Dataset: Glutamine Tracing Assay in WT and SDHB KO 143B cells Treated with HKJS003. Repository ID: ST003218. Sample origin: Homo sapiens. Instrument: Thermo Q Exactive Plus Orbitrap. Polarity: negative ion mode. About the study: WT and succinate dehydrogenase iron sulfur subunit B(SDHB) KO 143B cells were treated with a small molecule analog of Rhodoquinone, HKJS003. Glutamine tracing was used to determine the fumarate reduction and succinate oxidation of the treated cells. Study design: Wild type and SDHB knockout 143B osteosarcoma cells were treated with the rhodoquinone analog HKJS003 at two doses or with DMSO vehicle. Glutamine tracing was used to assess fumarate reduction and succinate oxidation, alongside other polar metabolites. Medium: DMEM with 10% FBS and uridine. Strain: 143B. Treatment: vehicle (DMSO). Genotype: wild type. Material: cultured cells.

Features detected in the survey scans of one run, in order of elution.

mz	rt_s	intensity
138.066	573	2.9e5
119.024	573	2.9e5
164.046	573	2.6e5
120.019	573	2.5e5
166.061	573	2.1e5
123.019	573	2.0e5
115.014	573	2.0e5
358.948	573	1.9e5
76.003	573	1.9e5
188.057	573	1.9e5
161.082	573	1.8e5
139.050	573	1.7e5
140.045	573	1.7e5
191.057	573	1.7e5
174.067	573	1.6e5
132.019	573	1.6e5
104.024	573	1.4e5
178.061	573	1.4e5
193.073	573	1.4e5
176.046	573	1.3e5
232.939	573	1.2e5
137.046	573	1.1e5
97.003	573	1.1e5
84.019	573	1.1e5
162.030	573	1.1e5
140.034	573	6.9e4
356.862	573	5.7e4
222.078	573	5.7e4
215.093	573	5.6e4
234.100	573	5.3e4
296.820	573	1.7e5
269.116	573	5.8e4
323.042	573	5.2e4
116.006	574	4.2e5
326.989	574	1.8e5
167.057	574	5.8e4
480.983	576	1.5e5
129.031	576	1.2e5
434.865	576	8.2e4
510.861	576	8.0e4
375.954	576	6.3e4
357.000	577	4.0e5
437.177	577	1.8e5
534.805	577	1.0e5
72.016	577	1.0e5
132.964	577	1.0e5
136.975	577	1.0e5
235.004	577	7.9e4
158.924	579	3.2e5
412.883	579	2.5e5
72.992	579	1.9e5
74.998	579	1.5e5
73.019	579	1.3e5
277.028	579	1.2e5
178.939	579	9.7e4
213.149	579	9.3e4
131.044	579	8.9e4
129.018	579	8.6e4
87.019	579	8.2e4
146.045	579	7.0e4
230.991	579	6.9e4
140.976	579	6.9e4
308.058	579	6.6e4
169.123	579	6.1e4
652.757	579	6.0e4
186.157	579	5.2e4
275.022	579	2.3e5
278.039	579	1.2e5
282.045	579	1.1e5
295.988	579	1.0e5
71.013	580	4.1e5
276.980	580	4.1e5
98.973	580	3.0e5
96.971	580	2.7e5
283.049	580	2.7e5
390.901	580	2.2e5
278.032	580	1.6e5
281.042	580	1.6e5
232.990	580	1.5e5
488.878	580	1.0e5
472.934	580	9.9e4
96.999	580	9.9e4
135.025	580	8.3e4
447.818	580	7.3e4
376.952	580	7.1e4
132.041	580	6.7e4
111.008	580	6.1e4
323.983	580	5.7e4
330.880	580	5.5e4
274.025	580	5.4e4
610.800	580	1.3e5
324.981	580	9.5e4
277.977	580	6.2e4
316.869	580	6.2e4
222.057	582	2.3e5
374.957	582	2.1e5
322.986	582	1.8e5
238.977	582	1.5e5
196.950	582	1.4e5
242.990	582	1.4e5
